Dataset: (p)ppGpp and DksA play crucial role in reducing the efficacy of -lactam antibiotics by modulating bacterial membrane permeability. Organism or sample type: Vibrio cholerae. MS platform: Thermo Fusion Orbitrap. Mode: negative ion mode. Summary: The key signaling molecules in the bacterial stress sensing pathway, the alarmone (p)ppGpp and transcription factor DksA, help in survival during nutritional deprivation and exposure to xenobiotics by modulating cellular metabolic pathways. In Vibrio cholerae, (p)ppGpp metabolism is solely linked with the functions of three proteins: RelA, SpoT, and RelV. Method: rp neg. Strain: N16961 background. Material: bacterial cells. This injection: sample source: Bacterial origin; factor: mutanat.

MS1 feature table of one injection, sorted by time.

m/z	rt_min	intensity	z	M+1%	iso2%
824.4679	10.60	1.7e4	1	57	-
750.5267	10.60	8.5e3	-	-	-
371.0148	10.60	8.4e3	-	-	-
598.5167	10.60	7.8e3	-	-	-
730.5032	10.60	7.4e3	-	-	-
137.0355	10.60	6.2e3	-	-	-
118.9267	10.60	6.0e3	-	-	-
397.0107	10.60	6.0e3	-	-	-
463.0217	10.60	5.6e3	-	-	-
380.9987	10.60	5.2e3	-	-	-
255.2331	10.63	2.2e4	-	-	-
644.4384	10.63	1.9e4	-	-	-
253.1447	10.63	9.7e3	-	-	-
165.0192	10.63	9.0e3	-	-	-
415.0211	10.63	7.8e3	-	-	-
157.0505	10.63	6.5e3	-	-	-
479.0142	10.63	5.7e3	-	-	-
271.2280	10.66	7.7e3	-	-	-
205.0293	10.66	7.6e3	-	-	-
143.0712	10.66	5.9e3	-	-	-
762.4390	10.69	3.3e4	1	39	-
310.9974	10.69	6.1e3	-	-	-
153.8684	10.69	5.5e3	-	-	-
447.1437	10.71	3.1e4	-	-	-
396.1464	10.71	1.6e4	-	-	-
369.1271	10.71	1.4e4	-	-	-
311.2269	10.71	1.2e4	-	-	-
467.3150	10.71	8.7e3	-	-	-
441.1268	10.71	7.7e3	-	-	-
431.5578	10.71	6.1e3	-	-	-
494.3337	10.71	5.8e3	-	-	-
477.3433	10.74	3.0e4	1	26	-
183.0115	10.74	2.1e4	-	-	-
77.9175	10.74	1.1e4	-	-	-
425.1492	10.74	5.7e3	-	-	-
649.4650	10.74	4.7e3	-	-	-
311.0992	10.77	3.2e4	1	31	-
403.3065	10.77	1.5e4	-	-	-
311.1071	10.77	1.4e4	-	-	-
309.7183	10.77	1.0e4	-	-	-
312.6297	10.77	9.4e3	-	-	-
408.2238	10.77	8.0e3	-	-	-
689.4406	10.80	1.1e4	-	-	-
257.0020	10.80	4.3e3	-	-	-
299.2596	10.83	2.8e4	-	-	-
648.4615	10.83	1.2e4	-	-	-
367.0199	10.83	8.8e3	-	-	-
998.6541	10.83	8.5e3	-	-	-
321.2102	10.83	8.5e3	-	-	-
754.4644	10.86	3.3e4	1	44	-
489.2141	10.86	2.0e4	-	-	-
674.4762	10.86	1.3e4	1	50	-
91.0140	10.86	1.2e4	-	-	-
549.2449	10.89	1.5e4	-	-	-
173.0030	10.89	7.8e3	-	-	-
159.0661	10.89	7.3e3	-	-	-
495.0280	10.89	7.3e3	-	-	-
420.9920	10.89	7.2e3	-	-	-
750.5272	10.89	6.9e3	-	-	-
470.9885	10.89	5.9e3	-	-	-
265.0107	10.89	5.8e3	-	-	-
589.0309	10.89	5.7e3	-	-	-
493.0107	10.89	5.5e3	-	-	-
615.0447	10.89	5.2e3	-	-	-
454.9940	10.89	5.1e3	-	-	-
798.4521	10.92	2.1e4	-	-	-
744.5457	10.92	2.0e4	-	-	-
464.2785	10.92	1.3e4	-	-	-
253.0106	10.92	9.2e3	-	-	-
747.4553	10.92	8.9e3	-	-	-
325.0095	10.92	8.1e3	-	-	-
314.9882	10.92	7.8e3	-	-	-
583.0386	10.92	7.6e3	-	-	-
464.9979	10.92	7.6e3	-	-	-
437.0037	10.92	7.2e3	-	-	-
367.0034	10.92	7.1e3	-	-	-
312.9915	10.92	7.0e3	-	-	-
579.0076	10.92	6.0e3	-	-	-
685.4823	10.92	6.0e3	-	-	-
416.9998	10.92	5.9e3	-	-	-
255.0063	10.92	5.3e3	-	-	-
627.0281	10.92	5.0e3	-	-	-
236.9957	10.92	4.8e3	-	-	-
725.4726	10.95	2.9e4	1	42	-
170.9874	10.95	1.1e4	-	-	-
365.0041	10.95	1.1e4	-	-	-
599.0138	10.95	8.5e3	-	-	-
389.2101	10.95	8.2e3	-	-	-
533.0049	10.95	7.2e3	-	-	-
547.0015	10.95	6.8e3	-	-	-
361.0098	10.95	6.8e3	-	-	-
207.1027	10.95	6.7e3	-	-	-
583.0017	10.95	6.6e3	-	-	-
235.0000	10.95	6.4e3	-	-	-
683.0325	10.95	6.3e3	-	-	-
563.0327	10.95	6.0e3	-	-	-
483.0450	10.95	5.9e3	-	-	-
481.0294	10.95	5.1e3	-	-	-
607.0206	10.95	5.0e3	-	-	-
262.9762	10.95	4.2e3	-	-	-
281.2489	10.98	1.8e4	-	-	-
728.4484	10.98	1.3e4	1	53	-
218.9886	10.98	1.1e4	-	-	-
762.4026	10.98	9.4e3	-	-	-
252.9907	10.98	7.7e3	-	-	-
399.0093	10.98	6.5e3	-	-	-
128.9967	10.98	6.3e3	-	-	-
339.0076	10.98	6.2e3	-	-	-
613.0119	10.98	6.1e3	-	-	-
529.0112	10.98	6.0e3	-	-	-
221.0043	10.98	6.0e3	-	-	-
220.9843	10.98	5.0e3	-	-	-
439.0012	10.98	5.0e3	-	-	-
321.2205	11.01	2.8e4	-	-	-
361.1671	11.01	1.3e4	-	-	-
792.4354	11.01	7.2e3	-	-	-
356.9994	11.01	7.1e3	-	-	-
205.0094	11.01	6.7e3	-	-	-
389.0051	11.01	6.7e3	-	-	-
445.0114	11.01	5.6e3	-	-	-
519.0081	11.01	4.8e3	-	-	-
168.9917	11.01	4.7e3	-	-	-
529.3054	11.04	3.5e4	-	-	-
482.9886	11.04	5.2e3	-	-	-
380.9991	11.04	5.1e3	-	-	-
325.2392	11.07	1.6e4	-	-	-
112.4394	11.07	5.5e3	-	-	-
267.0100	11.07	5.4e3	-	-	-
393.2778	11.10	3.1e4	-	-	-
683.4926	11.10	2.9e4	-	-	-
328.1922	11.10	1.5e4	-	-	-
136.8915	11.10	1.4e4	-	-	-
333.0182	11.10	8.6e3	-	-	-
287.0326	11.10	6.2e3	-	-	-
212.9982	11.10	4.7e3	-	-	-
234.9838	11.10	4.4e3	-	-	-
349.0293	11.10	4.2e3	-	-	-
988.6691	11.13	3.4e4	1	54	19
134.8945	11.13	3.3e4	-	-	-
325.2561	11.13	2.6e4	-	-	-
326.7514	11.13	1.5e4	-	-	-
323.6288	11.13	1.5e4	-	-	-
326.7451	11.13	1.3e4	-	-	-
323.6350	11.13	1.3e4	-	-	-
799.4543	11.13	1.1e4	-	-	-
341.1794	11.13	8.5e3	-	-	-
315.0273	11.13	4.5e3	-	-	-
700.4918	11.16	1.1e4	1	55	-
283.1375	11.16	5.8e3	-	-	-
455.1422	11.16	5.7e3	-	-	-
413.0049	11.16	5.0e3	-	-	-
366.9835	11.16	5.0e3	-	-	-
410.2356	11.16	4.7e3	-	-	-
665.4404	11.19	2.8e4	1	37	-
461.1590	11.19	1.9e4	-	-	-
810.5274	11.19	1.4e4	-	-	-
325.1168	11.19	1.4e4	-	-	-
815.5060	11.19	9.0e3	-	-	-
246.9812	11.19	6.9e3	-	-	-
143.0348	11.19	5.5e3	-	-	-
216.9931	11.19	4.6e3	-	-	-
369.2201	11.22	1.8e4	-	-	-
318.9824	11.22	9.5e3	-	-	-
287.0124	11.22	7.3e3	-	-	-
581.0056	11.22	6.9e3	-	-	-
334.9936	11.22	6.4e3	-	-	-
329.0035	11.22	5.2e3	-	-	-
543.0078	11.22	5.0e3	-	-	-
289.0081	11.24	1.1e4	-	-	-
202.9937	11.24	7.7e3	-	-	-
465.3046	11.24	7.1e3	-	-	-
850.4837	11.24	6.9e3	-	-	-
502.9949	11.24	6.9e3	-	-	-
157.0505	11.24	6.4e3	-	-	-
92.9955	11.24	6.4e3	-	-	-
663.0092	11.24	5.5e3	-	-	-
754.4645	11.27	2.1e4	1	52	-
435.2107	11.27	1.7e4	-	-	-
335.0138	11.27	1.1e4	-	-	-
319.0026	11.27	1.1e4	-	-	-
702.4332	11.27	1.0e4	-	-	-
756.5550	11.27	8.9e3	-	-	-
617.4191	11.27	8.5e3	-	-	-
375.0068	11.27	6.3e3	-	-	-
759.5190	11.27	5.3e3	-	-	-
625.0121	11.27	5.2e3	-	-	-
220.9843	11.27	5.2e3	-	-	-
271.2281	11.30	3.5e4	-	-	-
320.9981	11.30	1.2e4	-	-	-
419.0324	11.30	1.0e4	-	-	-
350.9886	11.30	9.7e3	-	-	-
389.0053	11.30	7.8e3	-	-	-
356.9994	11.30	7.7e3	-	-	-
301.0120	11.30	7.6e3	-	-	-
267.0063	11.30	7.3e3	-	-	-
388.9855	11.30	7.1e3	-	-	-
547.0211	11.30	6.8e3	-	-	-
584.9980	11.30	6.7e3	-	-	-
497.0046	11.30	6.4e3	-	-	-
439.0012	11.30	6.3e3	-	-	-
88.0038	11.30	6.0e3	-	-	-
627.0282	11.30	5.7e3	-	-	-
399.0262	11.30	5.7e3	-	-	-
732.5193	11.30	5.5e3	-	-	-
509.0055	11.30	5.5e3	-	-	-
349.2418	11.33	2.9e4	-	-	-
305.0233	11.33	1.5e4	-	-	-
250.9950	11.33	1.4e4	-	-	-
255.0263	11.33	1.3e4	-	-	-
401.0057	11.33	1.2e4	-	-	-
351.0090	11.33	1.2e4	-	-	-
315.0073	11.33	9.4e3	-	-	-
383.0149	11.33	9.4e3	-	-	-
307.1950	11.33	9.0e3	-	-	-
451.0387	11.33	8.9e3	-	-	-
288.9919	11.33	8.4e3	-	-	-
227.0113	11.33	8.1e3	-	-	-
432.9917	11.33	7.6e3	-	-	-
483.0450	11.33	7.4e3	-	-	-
515.0144	11.33	7.3e3	-	-	-
545.0048	11.33	6.3e3	-	-	-
401.0419	11.33	6.2e3	-	-	-
92.0076	11.33	5.8e3	-	-	-
430.9957	11.33	5.4e3	-	-	-
507.0268	11.33	4.6e3	-	-	-
387.0262	11.36	1.6e4	-	-	-
353.0043	11.36	1.4e4	-	-	-
268.9858	11.36	1.2e4	-	-	-
369.0355	11.36	9.3e3	-	-	-
344.9792	11.36	9.3e3	-	-	-
186.9987	11.36	7.7e3	-	-	-
137.0242	11.36	7.4e3	-	-	-
579.0081	11.36	7.3e3	-	-	-
463.0222	11.36	6.8e3	-	-	-
348.9929	11.36	6.8e3	-	-	-
72.9929	11.36	6.3e3	-	-	-
543.0268	11.36	5.9e3	-	-	-
487.0006	11.36	5.8e3	-	-	-
461.0051	11.36	5.8e3	-	-	-
416.9984	11.36	5.7e3	-	-	-
433.0482	11.36	5.5e3	-	-	-
511.0014	11.36	5.0e3	-	-	-
632.9988	11.36	4.8e3	-	-	-
557.0244	11.36	4.7e3	-	-	-
595.0023	11.36	4.7e3	-	-	-
368.9996	11.39	1.4e4	-	-	-
674.4769	11.39	1.4e4	-	-	-
272.9806	11.39	9.6e3	-	-	-
319.0387	11.39	8.7e3	-	-	-
382.9948	11.39	8.4e3	-	-	-
565.0481	11.39	7.9e3	-	-	-
497.0241	11.39	7.5e3	-	-	-
255.0063	11.39	7.0e3	-	-	-
613.0124	11.39	6.9e3	-	-	-
533.0051	11.39	6.9e3	-	-	-
655.0016	11.39	6.7e3	-	-	-
521.0052	11.39	6.6e3	-	-	-
633.0359	11.39	6.5e3	-	-	-
464.9982	11.39	6.4e3	-	-	-
381.0186	11.39	6.0e3	-	-	-
701.0235	11.39	5.9e3	-	-	-
285.0169	11.39	5.8e3	-	-	-
511.0207	11.39	5.6e3	-	-	-
431.0326	11.39	5.5e3	-	-	-
692.5046	11.42	1.8e4	-	-	-
465.0178	11.42	9.5e3	-	-	-
379.0006	11.42	8.5e3	-	-	-
583.0022	11.42	6.8e3	-	-	-
297.0167	11.42	6.7e3	-	-	-
631.0204	11.42	6.6e3	-	-	-
529.0109	11.42	6.1e3	-	-	-
493.0114	11.42	6.1e3	-	-	-
495.0081	11.42	5.9e3	-	-	-
306.9826	11.42	5.9e3	-	-	-
629.0243	11.42	5.8e3	-	-	-
647.0148	11.42	5.7e3	-	-	-
516.9935	11.42	5.1e3	-	-	-
613.0296	11.42	4.7e3	-	-	-
565.0113	11.45	8.2e3	-	-	-
525.0179	11.45	7.1e3	-	-	-
575.0149	11.45	6.5e3	-	-	-
178.9937	11.45	6.1e3	-	-	-
429.0169	11.45	6.0e3	-	-	-
447.0274	11.45	5.9e3	-	-	-
577.0313	11.45	5.7e3	-	-	-
553.0116	11.45	5.6e3	-	-	-
550.9957	11.45	5.4e3	-	-	-
715.0392	11.45	5.3e3	-	-	-
488.9984	11.45	4.9e3	-	-	-
353.2157	11.48	2.9e4	-	-	-
704.4875	11.48	8.9e3	-	-	-
545.0247	11.48	8.3e3	-	-	-
540.9919	11.48	7.5e3	-	-	-
426.9824	11.48	6.9e3	-	-	-
685.4818	11.48	6.3e3	-	-	-
453.0177	11.48	5.5e3	-	-	-
489.2530	11.51	1.2e4	-	-	-
659.4667	11.51	1.0e4	-	-	-
433.0117	11.51	9.8e3	-	-	-
597.0178	11.51	8.5e3	-	-	-
479.2245	11.51	7.5e3	-	-	-
447.0077	11.51	7.2e3	-	-	-
445.0111	11.51	6.8e3	-	-	-
406.9956	11.51	6.3e3	-	-	-
615.0083	11.51	6.1e3	-	-	-
657.4507	11.54	2.2e4	-	-	-
236.9957	11.54	7.5e3	-	-	-
339.2764	11.54	7.2e3	-	-	-
317.0029	11.54	6.1e3	-	-	-
407.1875	11.57	3.4e4	1	26	-
337.0294	11.57	1.6e4	-	-	-
662.4661	11.57	1.4e4	-	-	-
651.0265	11.57	8.9e3	-	-	-
533.0421	11.57	6.6e3	-	-	-
265.0107	11.57	6.2e3	-	-	-
235.0000	11.57	5.8e3	-	-	-
595.0220	11.57	5.6e3	-	-	-
331.0023	11.57	5.6e3	-	-	-
133.0141	11.57	5.1e3	-	-	-
435.2519	11.60	2.9e4	-	-	-
788.4179	11.60	2.5e4	1	50	-
730.5033	11.60	2.3e4	1	36	-
190.9937	11.60	1.2e4	-	-	-
301.0120	11.60	9.9e3	-	-	-
212.9792	11.60	8.6e3	-	-	-
421.0111	11.60	5.9e3	-	-	-
368.2349	11.60	5.9e3	-	-	-
431.0152	11.60	5.5e3	-	-	-
716.5232	11.63	3.2e4	-	-	-
253.2174	11.63	3.1e4	-	-	-
440.1511	11.63	2.0e4	-	-	-
303.2001	11.63	1.7e4	-	-	-
336.9935	11.63	1.3e4	-	-	-
385.0105	11.63	1.3e4	-	-	-
499.0201	11.63	9.4e3	-	-	-
803.4763	11.63	9.2e3	-	-	-
513.0186	11.63	8.9e3	-	-	-
417.0168	11.63	8.7e3	-	-	-
317.0232	11.63	7.2e3	-	-	-
463.0020	11.63	6.7e3	-	-	-
449.0058	11.63	6.4e3	-	-	-
128.9496	11.66	1.8e4	-	-	-
218.9887	11.66	1.6e4	-	-	-
222.9836	11.66	1.2e4	-	-	-
236.9993	11.66	1.1e4	-	-	-
354.9835	11.66	1.0e4	-	-	-
262.9923	11.66	9.9e3	-	-	-
304.9869	11.66	9.7e3	-	-	-
397.0106	11.66	7.8e3	-	-	-
533.0055	11.66	7.8e3	-	-	-
174.9987	11.66	7.5e3	-	-	-
269.0057	11.66	7.1e3	-	-	-
508.9857	11.66	5.9e3	-	-	-
411.0076	11.66	5.6e3	-	-	-
316.9868	11.66	5.1e3	-	-	-
365.0243	11.66	5.1e3	-	-	-
283.1375	11.66	5.1e3	-	-	-
367.2314	11.69	2.1e4	-	-	-
98.9390	11.69	1.8e4	-	-	-
102.9318	11.69	1.2e4	-	-	-
127.0011	11.69	1.1e4	-	-	-
271.0013	11.69	9.8e3	-	-	-
451.0022	11.69	9.3e3	-	-	-
287.0326	11.69	9.2e3	-	-	-
90.9946	11.69	7.5e3	-	-	-
381.0196	11.69	7.5e3	-	-	-
269.0020	11.69	7.4e3	-	-	-
262.9762	11.69	6.6e3	-	-	-
531.0263	11.69	6.1e3	-	-	-
339.0090	11.69	5.9e3	-	-	-
371.0148	11.69	5.8e3	-	-	-
404.9803	11.69	5.4e3	-	-	-
375.2754	11.72	3.4e4	-	-	-
802.4732	11.72	1.8e4	-	-	-
117.9189	11.72	1.7e4	-	-	-
133.9234	11.72	1.6e4	-	-	-
159.0074	11.72	1.5e4	-	-	-
118.9924	11.72	1.2e4	-	-	-
303.0074	11.72	1.1e4	-	-	-
152.9968	11.72	1.1e4	-	-	-
118.9267	11.72	9.7e3	-	-	-
204.9929	11.72	9.0e3	-	-	-
188.9980	11.72	8.5e3	-	-	-
744.5458	11.72	8.4e3	-	-	-
233.0044	11.72	8.3e3	-	-	-
208.9843	11.72	7.9e3	-	-	-
436.9867	11.72	7.2e3	-	-	-
481.0292	11.72	6.2e3	-	-	-
257.0056	11.72	5.6e3	-	-	-
236.9793	11.72	5.1e3	-	-	-
746.4525	11.75	2.5e4	1	52	29
773.4712	11.75	2.4e4	-	-	-
577.2762	11.75	2.2e4	-	-	-
245.0017	11.75	1.5e4	-	-	-
212.9956	11.75	1.3e4	-	-	-
162.9987	11.75	1.2e4	-	-	-
254.9899	11.75	1.2e4	-	-	-
286.9964	11.75	1.1e4	-	-	-
775.5407	11.75	1.1e4	-	-	-
730.5394	11.75	9.5e3	-	-	-
